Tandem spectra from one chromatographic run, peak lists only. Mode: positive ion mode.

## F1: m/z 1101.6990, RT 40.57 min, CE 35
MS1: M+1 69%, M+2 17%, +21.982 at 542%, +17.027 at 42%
339.1858 = 401
485.2415 = 1175
486.2368 = 974
504.2187 = 436
536.2609 = 345
607.2491 = 1087
632.2618 = 441
647.2911 = 2047
648.3611 = 619
665.3115 = 9999
666.3760 = 1996
745.3162 = 377
834.1780 = 373
859.4651 = 326
891.3365 = 515
892.3256 = 1412
1043.3950 = 3515
1044.5173 = 574
1083.0809 = 337
1083.6874 = 2201
1084.6022 = 929

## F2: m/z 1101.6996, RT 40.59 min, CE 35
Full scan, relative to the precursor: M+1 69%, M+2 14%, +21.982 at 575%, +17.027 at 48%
339.2198 = 556
485.3213 = 1174
486.2547 = 664
504.3101 = 500
514.3119 = 308
598.3030 = 387
607.3297 = 867
632.4260 = 367
647.2471 = 2206
648.4457 = 591
665.2661 = 9999
666.3163 = 2208
834.4133 = 458
859.5612 = 443
891.3907 = 488
892.2917 = 1462
1043.4050 = 3559
1044.5217 = 553
1083.5264 = 2605
1084.6448 = 1496

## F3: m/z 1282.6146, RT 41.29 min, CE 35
609.2615 = 3657
802.2543 = 1344
803.5520 = 1368
810.8207 = 9999
811.9489 = 9325
813.1458 = 1887
829.4130 = 3305
894.4479 = 1079
943.6484 = 1152
949.0531 = 1088
950.6519 = 1376
1199.5211 = 1432
1204.3990 = 1122
1213.6305 = 2416
1216.0698 = 1728
1222.7543 = 2175
1225.0551 = 2066
1234.7095 = 1384
1235.3873 = 1072
1236.7610 = 1744
1242.6953 = 1333
1243.4259 = 1092
1244.3312 = 3108
1245.3179 = 1379
1246.0178 = 1614
1246.7280 = 1289
1262.3569 = 1813
1264.4154 = 2029

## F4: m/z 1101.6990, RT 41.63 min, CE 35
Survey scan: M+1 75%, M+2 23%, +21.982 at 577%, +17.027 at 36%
339.2431 = 639
485.3295 = 1001
486.2658 = 1052
504.2659 = 517
607.2849 = 1008
632.3479 = 442
647.1945 = 2178
648.2848 = 424
665.2789 = 9999
666.3640 = 2805
745.2561 = 341
834.4484 = 380
859.4061 = 354
891.1477 = 407
892.3970 = 1346
1043.3801 = 3110
1044.4640 = 1056
1083.5992 = 2256
1084.6771 = 1466

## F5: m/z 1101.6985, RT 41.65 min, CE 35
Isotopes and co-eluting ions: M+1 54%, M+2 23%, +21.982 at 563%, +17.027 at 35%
339.1915 = 569
485.3079 = 1045
486.2393 = 1109
504.2278 = 307
536.2490 = 358
607.4060 = 1042
632.2714 = 356
647.2623 = 2012
648.3734 = 869
665.2493 = 9999
666.2831 = 2602
745.1472 = 566
834.2303 = 458
859.4625 = 366
891.3430 = 396
892.3876 = 1362
1043.4423 = 3923
1044.5768 = 652
1083.5406 = 2323
1084.6013 = 1166

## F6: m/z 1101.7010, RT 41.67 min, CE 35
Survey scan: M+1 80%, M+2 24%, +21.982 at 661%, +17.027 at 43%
339.1822 = 590
485.2874 = 1338
486.2562 = 975
504.1003 = 322
514.3107 = 367
607.2924 = 913
632.1924 = 339
647.2664 = 2312
648.3021 = 533
665.2542 = 9999
666.2755 = 2700
745.2206 = 318
859.3972 = 304
891.4133 = 438
892.3102 = 934
988.4144 = 351
1043.3698 = 3288
1044.3497 = 1479
1083.5809 = 2588
1084.7614 = 889

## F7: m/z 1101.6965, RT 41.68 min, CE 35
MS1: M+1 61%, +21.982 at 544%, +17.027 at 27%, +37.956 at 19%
339.3220 = 550
485.2944 = 1020
486.2274 = 1004
504.2496 = 469
536.3649 = 325
607.2996 = 873
632.5085 = 309
647.2617 = 1996
648.4777 = 734
665.2377 = 9999
666.2478 = 2505
745.4260 = 374
834.4414 = 464
875.3550 = 345
891.6632 = 775
892.4147 = 864
1043.4386 = 3349
1044.5721 = 730
1083.6658 = 2195
1084.7655 = 815

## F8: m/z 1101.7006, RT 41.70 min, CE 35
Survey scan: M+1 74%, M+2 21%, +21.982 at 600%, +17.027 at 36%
339.1981 = 374
485.3633 = 1393
486.2145 = 892
504.3082 = 318
598.3361 = 408
607.3087 = 879
632.3311 = 301
647.2153 = 2126
648.3390 = 671
665.3428 = 9999
666.3345 = 2427
834.3783 = 522
859.2343 = 422
874.6627 = 357
891.6125 = 659
892.4755 = 1241
1043.4421 = 3144
1044.3899 = 759
1083.5248 = 2064
1084.5236 = 1149

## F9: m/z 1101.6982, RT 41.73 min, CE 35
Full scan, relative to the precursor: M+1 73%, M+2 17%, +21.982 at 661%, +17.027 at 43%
339.4091 = 510
485.2855 = 1074
486.2599 = 1283
504.1547 = 336
514.1514 = 471
536.2920 = 332
607.3009 = 1137
608.2930 = 374
632.3566 = 687
637.4613 = 308
647.2255 = 2024
648.2720 = 1063
665.2797 = 9999
666.3446 = 3823
667.3004 = 731
745.3547 = 709
746.3889 = 378
834.1388 = 495
859.3889 = 478
875.3297 = 336
891.4763 = 518
892.3545 = 1448
893.2312 = 1050
1043.4336 = 3662
1044.4651 = 2124
1083.5247 = 2203
1084.5375 = 1466
1085.7374 = 303

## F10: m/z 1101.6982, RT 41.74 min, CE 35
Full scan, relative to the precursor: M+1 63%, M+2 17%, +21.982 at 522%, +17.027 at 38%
339.1671 = 396
485.3045 = 1350
486.3142 = 936
504.2344 = 340
514.4198 = 333
598.3615 = 395
607.2881 = 856
632.2325 = 409
647.3273 = 2242
648.3557 = 724
665.2134 = 9999
666.2360 = 2431
745.2805 = 404
834.4259 = 340
859.1929 = 363
891.5977 = 660
892.4397 = 1252
1043.4036 = 3469
1044.5068 = 673
1083.5621 = 2306
1084.5930 = 1398

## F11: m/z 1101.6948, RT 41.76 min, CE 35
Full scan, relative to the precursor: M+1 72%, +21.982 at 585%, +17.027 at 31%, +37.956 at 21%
339.2996 = 402
485.2104 = 1194
486.2556 = 1036
504.1793 = 461
607.2682 = 1020
632.4146 = 490
647.2599 = 2418
648.3293 = 773
665.2631 = 9999
666.3473 = 2378
745.1988 = 380
834.2653 = 460
891.4127 = 586
892.3567 = 1553
1043.4434 = 3288
1044.3773 = 778
1083.5793 = 2420
1084.7401 = 1068

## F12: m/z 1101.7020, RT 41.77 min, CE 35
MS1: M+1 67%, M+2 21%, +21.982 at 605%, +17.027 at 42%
339.1210 = 738
485.2817 = 1070
486.1819 = 1177
504.3793 = 385
514.1041 = 359
536.1995 = 305
607.3088 = 720
632.2727 = 339
647.2162 = 1925
648.3765 = 605
665.2699 = 9999
666.2788 = 2243
834.4316 = 442
859.3359 = 367
891.3914 = 419
892.3351 = 1238
893.3040 = 324
1043.4105 = 3413
1044.6165 = 708
1083.5778 = 2185
1084.7068 = 1100

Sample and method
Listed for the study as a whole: Arabidopsis thaliana, blank sample
Instrument: LTQ-FT (Thermo Fisher Scientific)
Sample: organism: Arabidopsis thaliana; genotype: wild-type; ecotype: Col-0
Project: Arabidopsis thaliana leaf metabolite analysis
